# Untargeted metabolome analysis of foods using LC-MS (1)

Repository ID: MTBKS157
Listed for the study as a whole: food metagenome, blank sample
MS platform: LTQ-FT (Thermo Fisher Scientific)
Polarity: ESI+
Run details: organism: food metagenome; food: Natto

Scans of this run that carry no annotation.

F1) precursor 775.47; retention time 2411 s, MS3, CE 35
  [644.3660,100]
  [497.3581,57]
  [757.4062,40]
  [616.2866,19]
  [758.3265,19]
  [662.4579,17]
  [518.3742,17]
  [368.1668,17]
  [469.3350,9]
  [240.1261,8]
  [536.3692,7]
  [729.4262,6]
  [405.3546,4]
  [626.4860,4]
  [627.4762,4]
  [629.3353,4]
  [387.6873,4]
  [258.1997,3]
  [351.1596,2]
  [666.4675,2]
  [700.6818,2]
  [659.6130,2]
  [600.0425,2]
  [479.3263,2]

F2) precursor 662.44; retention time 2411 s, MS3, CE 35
  [644.3574,100]
  [645.3222,79]
  [516.3325,41]
  [405.1655,24]
  [498.2711,24]
  [627.4235,23]
  [369.0872,17]
  [386.3576,16]
  [497.2947,14]
  [387.2852,13]
  [534.1590,11]
  [350.9212,10]
  [626.3757,10]
  [600.1921,9]
  [634.2051,8]
  [259.1236,7]
  [469.3001,7]
  [258.0392,5]
  [240.1767,5]
  [515.6743,4]
  [533.2202,4]
  [628.3205,4]
  [368.1833,4]
  [276.2084,4]
  [241.0809,4]
  [352.4034,3]
  [388.1418,3]
  [616.1456,3]

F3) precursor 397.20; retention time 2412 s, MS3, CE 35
  [369.2807,100]
  [284.0408,25]
  [298.1873,20]
  [352.2776,5]
  [227.1183,4]
  [326.0345,3]

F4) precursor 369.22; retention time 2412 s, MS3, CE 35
  [298.1721,100]
  [281.1840,46]
  [352.3201,27]
  [227.0707,21]
  [253.1692,10]
  [351.5664,6]
  [143.0784,5]
  [199.1286,4]
  [284.0041,3]
  [239.2057,3]

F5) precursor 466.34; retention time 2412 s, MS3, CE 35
  [351.2365,100]
  [323.2245,24]
  [369.2419,10]
  [254.2234,3]
  [352.2967,3]

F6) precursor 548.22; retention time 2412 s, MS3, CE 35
  [530.3177,100]
  [520.3489,47]
  [431.2416,31]
  [512.1816,29]
  [401.2075,29]
  [502.2746,27]
  [320.2874,25]
  [484.2733,16]
  [503.3133,14]
  [302.2008,11]
  [403.0212,10]
  [449.2495,8]
  [383.0731,6]
  [355.1899,6]
  [413.0834,5]
  [337.6609,5]
  [519.7263,4]
  [357.7285,4]
  [485.2134,4]
  [376.4148,3]
  [386.0134,3]
  [394.3768,3]
  [447.5977,3]
  [404.5573,3]
  [365.0413,3]
  [258.7925,2]

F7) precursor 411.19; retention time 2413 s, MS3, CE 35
  [383.3049,100]
  [393.3234,59]
  [298.2113,57]
  [280.2497,13]
  [326.1873,11]
  [200.9770,6]
  [211.0337,6]
  [348.3654,5]
  [366.3685,5]
  [324.0721,3]
  [381.2343,3]
  [229.2017,3]
  [314.6530,2]
  [183.2039,2]

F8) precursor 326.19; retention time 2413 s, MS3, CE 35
  [211.0974,100]
  [183.1201,8]

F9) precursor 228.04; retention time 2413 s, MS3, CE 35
  [85.9964,100]
  [211.0557,63]
  [200.0071,17]
  [183.0254,4]

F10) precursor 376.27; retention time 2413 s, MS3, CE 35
  [330.2026,100]
  [358.0522,66]
  [359.1440,8]
  [120.0279,6]
  [331.1253,6]
  [348.1458,5]

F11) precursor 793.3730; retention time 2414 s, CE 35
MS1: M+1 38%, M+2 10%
  [775.4678,100]
  [662.3563,65]
  [645.3184,60]
  [498.2322,45]
  [774.7956,19]
  [515.2547,17]
  [644.4073,17]
  [369.2330,14]
  [405.3387,12]
  [627.1109,11]
  [497.3635,10]
  [776.4741,8]
  [516.1945,8]
  [617.1066,7]
  [765.6537,6]
  [758.2665,6]
  [634.3252,5]
  [757.4055,5]
  [536.2699,5]
  [258.1702,5]
  [386.2296,5]
  [387.2487,4]
  [709.2950,4]
  [480.2100,3]
  [368.4457,3]
  [599.2365,3]
  [760.0365,3]
  [766.3418,2]

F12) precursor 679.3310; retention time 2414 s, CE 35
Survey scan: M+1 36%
  [466.3334,100]
  [433.2280,81]
  [548.3035,74]
  [661.2989,54]
  [563.3714,51]
  [302.1201,25]
  [530.2425,23]
  [467.3267,20]
  [564.4423,15]
  [520.2904,15]
  [415.1735,13]
  [580.3140,12]
  [643.3868,11]
  [431.2230,10]
  [502.2436,7]
  [419.2845,7]
  [284.0849,6]
  [503.2007,5]
  [401.1519,5]
  [320.2208,5]
  [514.3447,4]
  [633.3998,4]
  [512.1182,4]
  [625.3036,3]
  [243.2186,3]
  [369.1855,3]
  [351.3597,3]
  [383.2480,3]

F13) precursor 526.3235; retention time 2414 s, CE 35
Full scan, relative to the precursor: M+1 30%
  [411.2242,100]
  [326.2271,26]
  [508.3391,22]
  [383.2375,17]
  [211.1102,8]
  [393.3137,4]
  [298.1385,3]
  [217.1619,2]

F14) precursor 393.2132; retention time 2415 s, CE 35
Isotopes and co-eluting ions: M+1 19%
  [228.0534,100]
  [376.1863,48]
  [375.1739,21]
  [211.1272,10]
  [358.0080,7]
  [280.1719,6]
  [330.2546,3]
  [183.1470,3]

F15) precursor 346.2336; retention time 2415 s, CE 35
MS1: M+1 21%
  [214.9905,100]
  [328.2362,36]
  [187.0445,9]
  [233.1990,4]
  [310.1688,3]

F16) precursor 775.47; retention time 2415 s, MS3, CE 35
  [644.3747,100]
  [497.3989,56]
  [757.4570,49]
  [662.3741,19]
  [758.4641,17]
  [368.3139,16]
  [616.4208,12]
  [405.2277,10]
  [518.3871,9]
  [388.2661,7]
  [239.9978,6]
  [479.1903,6]
  [536.3010,6]
  [740.5558,5]
  [258.1283,4]
  [647.3796,4]
  [741.8978,4]
  [469.5165,3]
  [629.3433,3]
  [729.6284,3]
  [480.4142,3]
  [387.1790,3]
  [766.1299,3]
  [369.0597,3]
  [626.8166,3]
  [323.2703,2]
  [645.5052,2]

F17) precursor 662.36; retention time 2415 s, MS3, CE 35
  [644.3264,100]
  [645.3506,83]
  [516.2610,47]
  [369.1251,18]
  [386.4700,18]
  [405.1137,17]
  [627.1866,15]
  [610.2132,15]
  [387.1926,13]
  [534.2299,11]
  [626.2043,9]
  [240.1636,9]
  [515.4014,9]
  [497.1838,9]
  [383.1916,8]
  [628.2872,7]
  [368.3273,7]
  [634.4801,6]
  [258.0264,6]
  [259.1640,5]
  [370.1656,5]
  [533.2018,5]
  [488.0670,5]
  [426.2816,4]
  [388.1797,4]
  [212.1595,4]
  [599.2180,3]
  [343.3049,3]

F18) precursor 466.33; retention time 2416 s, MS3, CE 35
  [351.2079,100]
  [323.2902,22]
  [369.3327,14]
  [254.1118,6]
  [352.3400,3]

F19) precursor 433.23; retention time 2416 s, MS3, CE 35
  [302.1588,100]
  [415.2691,54]
  [284.1003,32]
  [397.1736,15]
  [387.2689,7]
  [243.0789,5]
  [261.2077,5]
  [369.0718,5]
  [352.1147,5]
  [172.9609,4]
  [351.2752,3]
  [256.2417,2]

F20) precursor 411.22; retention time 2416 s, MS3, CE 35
  [383.3297,100]
  [393.2853,57]
  [298.1097,50]
  [280.1655,19]
  [211.1218,13]
  [326.2147,13]
  [324.2441,9]
  [366.2779,7]
  [348.0623,3]
  [201.0245,3]
  [381.3744,3]
  [365.4143,3]
  [394.2941,2]

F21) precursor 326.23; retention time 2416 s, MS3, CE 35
  [211.0577,100]
  [183.0620,5]

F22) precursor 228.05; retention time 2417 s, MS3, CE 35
  [86.0057,100]
  [211.1479,69]
  [182.9841,11]
  [200.0848,10]
  [210.1034,6]

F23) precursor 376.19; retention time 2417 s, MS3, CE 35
  [330.1767,100]
  [358.1032,34]
  [359.1931,10]
  [348.2794,6]
  [229.1430,5]
  [120.0846,4]
  [331.2722,3]

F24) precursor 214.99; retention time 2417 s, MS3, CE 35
  [187.0856,100]
  [168.9941,12]
  [142.1540,2]

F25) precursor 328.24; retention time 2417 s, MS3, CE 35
  [243.0242,100]
  [215.0585,24]
  [282.2866,8]
  [311.4376,7]
  [197.2979,3]
  [267.4009,3]
  [284.2339,3]
  [255.4483,2]
  [179.9556,2]

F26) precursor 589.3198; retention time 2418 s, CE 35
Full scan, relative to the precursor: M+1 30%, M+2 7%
  [458.2253,100]
  [440.3120,78]
  [571.3819,45]
  [553.4501,14]
  [430.2383,12]
  [431.3139,11]
  [422.3651,8]
  [300.2552,7]
  [318.0907,7]
  [272.0841,6]
  [543.4594,5]
  [329.2747,5]
  [412.2332,5]
  [288.2263,5]
  [570.4296,4]
  [383.2092,4]
  [339.2036,4]
  [391.2060,4]
  [186.8595,4]
  [535.3481,3]
  [243.1548,3]
  [476.2455,3]
  [413.2952,3]
  [394.3712,2]
  [311.2157,2]
  [261.1373,2]

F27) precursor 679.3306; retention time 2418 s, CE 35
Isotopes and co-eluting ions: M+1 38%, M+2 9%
  [433.1919,100]
  [548.2347,82]
  [661.3560,42]
  [549.2909,29]
  [302.0948,26]
  [530.2424,22]
  [662.3026,20]
  [434.2443,19]
  [467.3159,16]
  [564.4216,12]
  [520.2815,12]
  [580.2961,11]
  [466.3356,11]
  [415.2030,10]
  [531.2758,10]
  [284.0740,8]
  [431.1594,8]
  [643.4061,8]
  [502.2867,7]
  [503.2000,6]
  [401.2733,6]
  [419.2543,6]
  [565.4027,5]
  [468.3611,5]
  [581.4542,5]
  [303.2197,4]
  [521.3182,4]
  [563.4102,4]

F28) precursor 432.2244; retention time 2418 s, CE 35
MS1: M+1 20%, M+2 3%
  [276.0864,100]
  [414.2345,41]
  [228.0600,34]
  [205.1021,24]
  [183.0164,8]
  [188.0838,8]
  [386.2009,5]
  [157.0014,5]

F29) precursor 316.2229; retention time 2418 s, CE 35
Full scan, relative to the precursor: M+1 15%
  [185.0285,100]
  [157.0525,12]
  [298.1610,4]

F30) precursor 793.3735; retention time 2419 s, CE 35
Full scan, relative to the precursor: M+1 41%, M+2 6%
  [776.4498,100]
  [775.5263,89]
  [662.2670,76]
  [645.2836,70]
  [663.2982,69]
  [646.3496,49]
  [498.2726,46]
  [499.2858,25]
  [644.4807,20]
  [515.2418,15]
  [369.2535,15]
  [516.2391,15]
  [405.2083,14]
  [758.2979,13]
  [497.5241,12]
  [628.2671,11]
  [617.2040,9]
  [258.0584,9]
  [777.2625,8]
  [627.3746,8]
  [759.3455,7]
  [536.2845,6]
  [386.3488,6]
  [406.4445,6]
  [370.2250,5]
  [618.3810,5]
  [387.3108,5]
  [528.2618,5]

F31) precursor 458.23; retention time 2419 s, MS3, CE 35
  [440.3267,100]
  [288.1017,14]
  [272.0516,9]
  [430.2137,9]
  [422.2193,5]
  [300.1622,4]
  [412.1757,4]
  [254.1980,4]
  [339.0662,3]
  [383.1713,3]
  [423.3235,3]
  [270.1765,3]
  [329.2964,3]
  [231.1629,2]
  [345.1007,2]

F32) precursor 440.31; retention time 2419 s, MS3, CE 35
  [422.2553,100]
  [412.2422,61]
  [383.1849,28]
  [365.1969,23]
  [394.1645,16]
  [337.2628,10]
  [252.1707,10]
  [396.2850,9]
  [395.1338,8]
  [423.3116,7]
  [270.0399,4]
  [378.4159,4]
  [338.2332,4]
  [311.2486,4]
  [355.3619,3]
  [254.0882,3]
  [405.0814,3]
  [231.2302,3]
  [350.4871,2]
  [294.0848,2]

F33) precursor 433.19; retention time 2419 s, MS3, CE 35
  [302.1155,100]
  [415.1763,51]
  [284.1414,39]
  [397.1612,20]
  [387.3015,10]
  [243.1629,9]
  [352.2139,7]
  [261.1704,7]
  [369.1242,5]
  [173.0769,4]
  [274.1603,3]
  [256.2310,2]

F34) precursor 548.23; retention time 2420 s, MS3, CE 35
  [530.2567,100]
  [520.2575,62]
  [431.1843,43]
  [502.1949,30]
  [320.1856,25]
  [512.2098,23]
  [503.2523,22]
  [484.2706,20]
  [401.2729,20]
  [355.1029,13]
  [376.2073,9]
  [413.2570,8]
  [485.0873,8]
  [403.0900,8]
  [383.1608,6]
  [286.3131,6]
  [447.3436,6]
  [473.3079,6]
  [385.2226,6]
  [404.3636,5]
  [357.6484,5]
  [302.2043,5]
  [337.1547,4]
  [229.0486,4]
  [427.1008,3]
  [284.3077,3]
  [379.2216,3]
  [190.8075,2]

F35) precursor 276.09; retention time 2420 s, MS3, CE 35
  [205.0322,100]
  [258.0871,22]
  [230.1683,6]
  [188.1097,5]
  [187.0381,2]

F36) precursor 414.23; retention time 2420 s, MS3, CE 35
  [397.2325,100]
  [385.2959,79]
  [386.2719,61]
  [192.9433,40]
  [258.0549,33]
  [369.1878,27]
  [396.5498,23]
  [165.1392,18]
  [227.2436,15]
  [228.1567,13]
  [343.1337,11]
  [379.0378,10]
  [351.1779,10]
  [370.7740,7]
  [368.1763,7]
  [128.1692,5]
  [209.9258,5]
  [334.6905,5]
  [159.0607,4]
  [181.1965,4]
  [285.3897,4]
  [286.2457,3]
  [157.0313,3]
  [294.1667,3]
  [315.4739,3]
  [168.9816,3]
  [274.1841,2]
  [280.1640,2]

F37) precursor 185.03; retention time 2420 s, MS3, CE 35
  [156.9533,100]

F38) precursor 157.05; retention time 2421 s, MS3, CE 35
  [85.9760,100]
  [128.5504,8]
  [140.1217,3]

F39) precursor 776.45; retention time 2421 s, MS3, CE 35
  [645.3611,100]
  [498.4164,44]
  [758.3744,36]
  [759.4125,23]
  [368.3088,22]
  [497.5298,17]
  [644.3491,15]
  [369.2441,14]
  [617.4089,12]
  [470.0804,10]
  [519.3200,9]
  [663.4810,8]
  [616.4687,8]
  [405.8123,6]
  [599.5128,5]
  [662.3446,5]
  [600.3002,5]
  [627.2487,5]
  [239.9448,4]
  [647.3093,4]
  [389.0955,4]
  [723.4136,4]
  [406.4195,3]
  [741.4177,3]
  [259.1066,3]
  [469.4500,3]
  [630.3201,3]
  [514.5072,3]

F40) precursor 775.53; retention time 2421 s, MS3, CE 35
  [644.3215,100]
  [497.2682,43]
  [757.3829,40]
  [758.4106,30]
  [368.3500,22]
  [616.3624,16]
  [518.3868,16]
  [662.2191,12]
  [645.3934,9]
  [240.1253,7]
  [469.3296,6]
  [405.2907,6]
  [500.4162,5]
  [388.2078,5]
  [627.5049,4]
  [367.6764,4]
  [479.3850,4]
  [406.0789,4]
  [536.4355,4]
  [498.5427,4]
  [387.5687,3]
  [626.3115,3]
  [369.2194,3]
  [537.2891,3]
  [712.6617,3]
  [729.4025,2]
  [258.2154,2]

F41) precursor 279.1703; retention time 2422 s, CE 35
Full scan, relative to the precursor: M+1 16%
  [120.0008,100]
  [233.1570,41]
  [261.0510,15]
  [132.0314,6]
  [262.1144,4]

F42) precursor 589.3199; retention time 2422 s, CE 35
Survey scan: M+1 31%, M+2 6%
  [458.2534,100]
  [440.2716,76]
  [571.3652,42]
  [553.4363,19]
  [430.2681,13]
  [431.3268,12]
  [318.2138,8]
  [422.3043,7]
  [543.4056,6]
  [288.2506,6]
  [300.1128,6]
  [412.3892,6]
  [329.1318,6]
  [272.1011,6]
  [383.1027,4]
  [339.2260,4]
  [311.1461,4]
  [535.4017,3]
  [395.2685,3]
  [187.1059,3]
  [243.1015,2]
  [356.1646,2]
  [227.1924,2]
  [301.0805,2]
  [391.3636,2]
  [476.3049,2]
  [294.0464,2]

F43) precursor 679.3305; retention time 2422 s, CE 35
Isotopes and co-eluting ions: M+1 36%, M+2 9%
  [433.1739,100]
  [548.2343,95]
  [661.3273,47]
  [530.2100,28]
  [302.1380,25]
  [549.3190,23]
  [467.3400,22]
  [662.4316,18]
  [564.4607,17]
  [434.2401,16]
  [415.1580,14]
  [520.2645,14]
  [431.1633,13]
  [580.3344,12]
  [643.3239,11]
  [466.3682,11]
  [419.2261,8]
  [284.0564,8]
  [502.1523,7]
  [503.2652,7]
  [401.1589,7]
  [531.3268,6]
  [581.3122,5]
  [521.3017,5]
  [320.2812,5]
  [303.2558,4]
  [644.4012,4]
  [484.2663,3]

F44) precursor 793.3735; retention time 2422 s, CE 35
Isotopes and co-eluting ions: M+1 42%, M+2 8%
  [662.3165,100]
  [776.4108,98]
  [775.4560,97]
  [645.3558,95]
  [663.3177,58]
  [646.2820,55]
  [498.2872,54]
  [644.5451,31]
  [515.3287,23]
  [499.3354,20]
  [369.1093,18]
  [497.5245,16]
  [405.1788,15]
  [516.2862,14]
  [758.4081,14]
  [627.3952,12]
  [628.2861,11]
  [617.2756,10]
  [759.3041,9]
  [563.1988,8]
  [757.5965,8]
  [536.2164,8]
  [777.3809,8]
  [532.3726,7]
  [618.3224,6]
  [634.2534,6]
  [546.1724,6]
  [545.1467,6]

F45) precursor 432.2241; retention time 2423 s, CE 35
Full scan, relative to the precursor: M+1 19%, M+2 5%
  [276.1623,100]
  [414.3385,36]
  [228.0661,31]
  [205.0807,22]
  [188.0857,8]
  [156.9721,7]
  [183.0595,7]
  [300.1483,4]
  [413.2903,4]
  [386.4071,4]
  [385.8038,3]

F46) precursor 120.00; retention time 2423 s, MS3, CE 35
  [103.1373,100]
  [92.9886,75]
  [90.5528,17]

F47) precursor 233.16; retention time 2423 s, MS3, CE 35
  [120.0184,100]
  [85.9478,15]
  [188.1164,8]
  [205.3136,2]

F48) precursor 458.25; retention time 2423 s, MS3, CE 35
  [440.2991,100]
  [288.1839,16]
  [272.1298,11]
  [430.3769,7]
  [339.1076,5]
  [412.3228,5]
  [422.3163,4]
  [383.1738,3]
  [227.0933,3]
  [311.0859,3]
  [254.2352,3]
  [423.2319,3]
  [270.0023,2]
  [294.2012,2]
  [300.2476,2]

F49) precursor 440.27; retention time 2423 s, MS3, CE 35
  [422.3159,100]
  [412.2569,58]
  [365.1591,39]
  [383.1190,38]
  [394.2514,26]
  [337.1548,22]
  [395.2330,15]
  [396.3372,14]
  [270.2162,8]
  [338.1020,6]
  [254.0618,6]
  [423.4140,5]
  [252.1254,5]
  [355.0599,5]
  [311.2199,3]
  [341.2781,3]
  [339.2378,3]
  [299.6146,3]
  [404.4569,3]
  [378.0558,3]
  [230.8856,2]
  [327.4067,2]

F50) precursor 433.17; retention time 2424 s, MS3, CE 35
  [302.1712,100]
  [415.2574,42]
  [284.0750,30]
  [397.1198,13]
  [261.0650,8]
  [369.2107,6]
  [243.0742,6]
  [172.9826,5]
  [352.2373,5]
  [387.1038,4]
  [379.1015,3]
  [274.0379,3]
  [238.1444,2]

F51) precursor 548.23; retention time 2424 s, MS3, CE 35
  [530.1754,100]
  [520.3276,45]
  [431.2239,43]
  [502.1392,32]
  [401.1618,25]
  [320.2017,21]
  [503.2231,18]
  [512.1061,17]
  [484.0693,10]
  [485.3445,9]
  [383.1133,8]
  [413.2051,8]
  [473.1318,7]
  [302.2443,7]
  [355.0302,6]
  [403.2161,5]
  [358.2720,5]
  [365.0890,4]
  [449.2607,4]
  [362.3044,4]
  [286.1648,3]
  [229.0188,3]
  [376.2916,3]
  [385.1311,3]
  [446.8751,2]
  [338.0864,2]
  [386.1061,2]
